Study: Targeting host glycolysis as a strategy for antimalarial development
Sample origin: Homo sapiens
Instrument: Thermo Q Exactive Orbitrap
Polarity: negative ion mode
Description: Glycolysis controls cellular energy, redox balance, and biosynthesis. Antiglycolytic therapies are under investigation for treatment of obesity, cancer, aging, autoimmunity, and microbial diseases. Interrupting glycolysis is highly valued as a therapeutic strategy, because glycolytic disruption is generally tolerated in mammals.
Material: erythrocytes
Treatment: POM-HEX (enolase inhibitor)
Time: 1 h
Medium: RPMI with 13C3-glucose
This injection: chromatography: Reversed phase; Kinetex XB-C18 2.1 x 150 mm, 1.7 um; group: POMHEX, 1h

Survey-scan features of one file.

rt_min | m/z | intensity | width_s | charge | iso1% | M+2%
1.53 | 95.951 | 2.6e4 | 5 | - | - | -
1.53 | 179.910 | 2.3e4 | 9 | - | - | -
1.53 | 119.975 | 1.8e4 | 9 | - | - | -
1.53 | 125.961 | 1.8e4 | 5 | - | - | -
1.53 | 189.979 | 1.1e4 | 20 | - | - | -
1.53 | 114.948 | 9.0e3 | 5 | - | - | -
1.55 | 216.853 | 1.6e5 | 9 | - | - | -
1.55 | 217.853 | 3.7e4 | 7 | - | - | -
1.55 | 213.907 | 3.2e4 | 50 | - | - | -
1.55 | 116.924 | 1.2e4 | 6 | - | - | -
1.56 | 158.938 | 1.3e5 | 17 | - | - | -
1.58 | 180.065 | 2.8e5 | 5 | 1 | 9 | -
1.58 | 118.925 | 3.8e4 | 34 | - | - | -
1.58 | 130.091 | 2.1e4 | 5 | - | - | -
1.58 | 130.081 | 2.0e4 | 5 | - | - | -
1.58 | 196.894 | 2.0e4 | 16 | - | - | -
1.58 | 307.047 | 1.9e4 | 6 | - | - | -
1.58 | 288.076 | 1.6e4 | 5 | - | - | -
1.58 | 214.859 | 1.3e4 | 8 | - | - | -
1.58 | 219.007 | 1.1e4 | 17 | - | - | -
1.58 | 219.175 | 9.8e3 | 6 | - | - | -
1.58 | 146.081 | 8.7e3 | 5 | - | - | -
1.59 | 116.927 | 1.9e6 | 53 | - | - | -
1.59 | 137.890 | 3.1e4 | 37 | - | - | -
1.59 | 335.975 | 1.5e4 | 15 | - | - | -
1.59 | 196.061 | 1.2e4 | 5 | - | - | -
1.59 | 264.952 | 9.2e3 | 15 | - | - | -
1.59 | 125.927 | 8.8e3 | 13 | - | - | -
1.59 | 163.039 | 8.8e3 | 10 | - | - | -
1.63 | 136.050 | 7.6e4 | 7 | - | - | -
1.63 | 354.061 | 1.5e4 | 22 | - | - | -
1.64 | 373.209 | 1.2e4 | 9 | - | - | -
1.64 | 194.937 | 1.2e4 | 27 | - | - | -
1.64 | 143.914 | 1.0e4 | 10 | - | - | -
1.64 | 132.945 | 9.7e3 | 9 | - | - | -
1.64 | 106.979 | 8.5e3 | 17 | - | - | -
1.64 | 143.020 | 8.3e3 | 21 | - | - | -
1.67 | 155.106 | 9.8e3 | 5 | - | - | -
1.68 | 175.995 | 1.5e4 | 29 | - | - | -
1.68 | 137.045 | 1.1e4 | 13 | - | - | -
1.69 | 235.978 | 4.7e4 | 28 | - | - | -
1.69 | 261.038 | 1.5e4 | 24 | - | - | -
1.69 | 161.011 | 1.4e4 | 17 | - | - | -
1.69 | 68.014 | 1.0e4 | 5 | - | - | -
1.72 | 103.030 | 8.9e3 | 16 | - | - | -
1.73 | 96.968 | 7.1e5 | 11 | - | - | -
1.73 | 94.979 | 5.3e5 | 17 | - | - | -
1.73 | 178.050 | 2.6e4 | 10 | - | - | -
1.73 | 133.013 | 2.6e4 | 38 | - | - | -
1.75 | 60.018 | 2.5e4 | 6 | - | - | -
1.75 | 184.985 | 1.6e4 | 44 | - | - | -
1.77 | 134.895 | 1.9e4 | 6 | - | - | -
1.79 | 83.023 | 1.2e6 | 11 | - | - | -
1.79 | 85.003 | 7.7e5 | 18 | - | - | -
1.79 | 75.007 | 7.4e5 | 27 | - | - | -
1.79 | 74.023 | 2.4e5 | 13 | - | - | -
1.79 | 136.050 | 9.5e4 | 9 | - | - | -
1.80 | 151.951 | 9.5e3 | 13 | - | - | -
1.83 | 68.013 | 1.4e6 | 3 | - | - | -
1.83 | 187.097 | 8.7e3 | 8 | - | - | -
1.84 | 168.077 | 1.1e4 | 47 | - | - | -
1.85 | 182.045 | 1.4e4 | 11 | - | - | -
1.87 | 83.023 | 1.1e6 | 7 | - | - | -
1.87 | 138.055 | 1.7e5 | 9 | 1 | 9 | -
1.88 | 68.014 | 1.0e4 | 4 | - | - | -
1.88 | 177.058 | 8.3e3 | 37 | - | - | -
1.91 | 60.016 | 1.5e6 | 16 | - | - | -
1.93 | 83.023 | 1.2e6 | 8 | - | - | -
1.93 | 85.003 | 8.1e5 | 7 | - | - | -
1.93 | 96.968 | 5.8e5 | 14 | - | - | -
1.93 | 219.175 | 1.1e4 | 24 | - | - | -
1.94 | 60.018 | 2.7e4 | 11 | - | - | -
1.94 | 195.077 | 9.2e3 | 10 | - | - | -
1.97 | 109.998 | 8.4e3 | 32 | - | - | -
2.01 | 116.042 | 9.3e3 | 32 | - | - | -
2.01 | 106.979 | 8.9e3 | 32 | - | - | -
2.02 | 178.043 | 9.3e3 | 25 | - | - | -
2.04 | 83.023 | 1.2e6 | 4 | - | - | -
2.04 | 136.050 | 9.5e4 | 21 | - | - | -
2.04 | 60.018 | 2.5e4 | 6 | - | - | -
2.05 | 68.013 | 1.4e6 | 5 | - | - | -
2.06 | 190.053 | 8.9e3 | 9 | - | - | -
2.06 | 143.020 | 8.7e3 | 9 | - | - | -
2.09 | 85.003 | 8.1e5 | 7 | - | - | -
2.09 | 75.007 | 7.7e5 | 11 | - | - | -
2.09 | 187.097 | 8.7e3 | 25 | - | - | -
2.10 | 68.012 | 1.5e6 | 12 | - | - | -
2.10 | 83.023 | 1.3e6 | 9 | - | - | -
2.10 | 134.895 | 1.3e4 | 3 | - | - | -
2.10 | 219.098 | 1.1e4 | 9 | - | - | -
2.10 | 147.040 | 9.0e3 | 40 | - | - | -
2.13 | 102.063 | 1.1e4 | 48 | - | - | -
2.14 | 68.013 | 1.4e6 | 4 | - | - | -
2.14 | 83.023 | 1.2e6 | 3 | - | - | -
2.14 | 75.007 | 8.0e5 | 8 | - | - | -
2.14 | 98.023 | 7.5e5 | 43 | - | - | -
2.14 | 89.023 | 5.2e5 | 19 | - | - | -
2.14 | 74.023 | 2.5e5 | 21 | - | - | -
2.14 | 60.018 | 2.5e4 | 4 | - | - | -
2.14 | 151.061 | 9.1e3 | 8 | - | - | -
2.16 | 85.003 | 8.9e5 | 6 | - | - | -
2.16 | 137.045 | 1.2e4 | 41 | - | - | -
2.16 | 228.204 | 1.0e4 | 42 | - | - | -
2.16 | 169.122 | 8.8e3 | 24 | - | - | -
2.20 | 180.049 | 9.8e3 | 52 | - | - | -
2.21 | 61.019 | 1.5e4 | 14 | - | - | -
2.25 | 60.016 | 1.2e6 | 3 | - | - | -
2.25 | 75.007 | 7.2e5 | 4 | - | - | -
2.26 | 246.074 | 1.0e4 | 10 | - | - | -
2.26 | 127.075 | 9.8e3 | 66 | - | - | -
2.28 | 215.041 | 9.4e3 | 12 | - | - | -
2.28 | 144.040 | 8.6e3 | 38 | - | - | -
2.32 | 68.013 | 1.3e6 | 5 | - | - | -
2.36 | 85.003 | 8.5e5 | 4 | - | - | -
2.37 | 60.016 | 1.4e6 | 9 | - | - | -
2.37 | 75.007 | 8.1e5 | 6 | - | - | -
2.37 | 74.023 | 2.6e5 | 13 | - | - | -
2.38 | 134.895 | 1.3e4 | 11 | - | - | -
2.41 | 89.023 | 5.2e5 | 35 | - | - | -
2.41 | 207.105 | 8.8e3 | 15 | - | - | -
2.42 | 68.012 | 1.5e6 | 14 | - | - | -
2.42 | 83.023 | 1.3e6 | 8 | - | - | -
2.42 | 85.003 | 8.8e5 | 9 | - | - | -
2.42 | 98.023 | 7.5e5 | 31 | - | - | -
2.42 | 136.050 | 1.0e5 | 9 | - | - | -
2.42 | 132.019 | 9.3e3 | 51 | - | - | -
2.45 | 75.007 | 7.8e5 | 13 | - | - | -
2.45 | 196.061 | 9.8e3 | 36 | - | - | -
2.45 | 185.056 | 8.4e3 | 6 | - | - | -
2.46 | 103.030 | 8.4e3 | 11 | - | - | -
2.49 | 136.050 | 8.9e4 | 5 | - | - | -
2.49 | 246.074 | 9.5e3 | 10 | - | - | -
2.50 | 137.045 | 1.1e4 | 16 | - | - | -
2.52 | 222.120 | 9.8e3 | 34 | - | - | -
2.52 | 60.017 | 8.9e3 | 9 | - | - | -
2.53 | 83.023 | 1.1e6 | 4 | - | - | -
2.53 | 164.070 | 4.4e5 | 27 | 1 | 10 | -
2.53 | 147.044 | 2.0e4 | 28 | - | - | -
2.53 | 155.070 | 9.5e3 | 41 | - | - | -
2.54 | 60.016 | 1.6e6 | 13 | 1 | 1 | -
2.56 | 91.028 | 1.1e5 | 72 | - | - | -
2.56 | 152.045 | 6.3e4 | 63 | - | - | -
2.56 | 171.047 | 9.8e3 | 18 | - | - | -
2.57 | 68.012 | 1.4e6 | 10 | - | - | -
2.60 | 60.016 | 1.2e6 | 3 | - | - | -
2.64 | 83.023 | 1.2e6 | 3 | - | - | -
2.64 | 61.019 | 1.8e4 | 6 | - | - | -
2.68 | 148.039 | 8.5e3 | 8 | - | - | -
2.69 | 228.204 | 1.2e4 | 20 | - | - | -
2.70 | 68.012 | 1.5e6 | 5 | - | - | -
2.70 | 83.023 | 1.2e6 | 4 | - | - | -
2.70 | 60.018 | 2.4e4 | 6 | - | - | -
2.70 | 188.971 | 1.0e4 | 44 | - | - | -
2.70 | 338.988 | 8.7e3 | 33 | - | - | -
2.72 | 264.160 | 8.4e3 | 7 | - | - | -
2.72 | 250.144 | 8.3e3 | 32 | - | - | -
2.73 | 83.023 | 1.2e6 | 6 | - | - | -
2.73 | 61.019 | 1.8e4 | 4 | - | - | -
2.73 | 74.989 | 8.5e3 | 17 | - | - | -
2.76 | 68.012 | 1.5e6 | 7 | - | - | -
2.76 | 85.003 | 8.6e5 | 10 | - | - | -
2.76 | 75.007 | 8.0e5 | 8 | - | - | -
2.76 | 72.991 | 4.8e5 | 80 | - | - | -
2.76 | 74.023 | 2.5e5 | 17 | - | - | -
2.76 | 94.039 | 8.4e3 | 30 | - | - | -
2.76 | 109.022 | 8.3e3 | 18 | - | - | -
2.77 | 83.023 | 1.3e6 | 6 | - | - | -
2.78 | 60.018 | 4.3e4 | 4 | - | - | -
2.80 | 83.023 | 1.1e6 | 2 | - | - | -
2.80 | 75.007 | 7.3e5 | 3 | - | - | -
2.80 | 61.019 | 1.9e4 | 5 | - | - | -
2.80 | 111.007 | 9.3e3 | 71 | - | - | -
2.81 | 178.043 | 8.5e3 | 49 | - | - | -
2.84 | 68.013 | 1.3e6 | 5 | - | - | -
2.84 | 173.081 | 8.4e3 | 45 | - | - | -
2.85 | 74.023 | 2.4e5 | 7 | - | - | -
2.85 | 237.973 | 1.1e4 | 32 | - | - | -
2.88 | 60.016 | 1.3e6 | 3 | - | - | -
2.88 | 61.987 | 4.4e5 | 6 | - | - | -
2.90 | 60.018 | 2.3e4 | 4 | - | - | -
2.90 | 338.060 | 8.3e3 | 8 | - | - | -
2.92 | 68.012 | 1.5e6 | 6 | - | - | -
2.92 | 136.050 | 1.0e5 | 19 | - | - | -
2.94 | 60.016 | 1.6e6 | 7 | - | - | -
2.95 | 83.023 | 1.3e6 | 10 | - | - | -
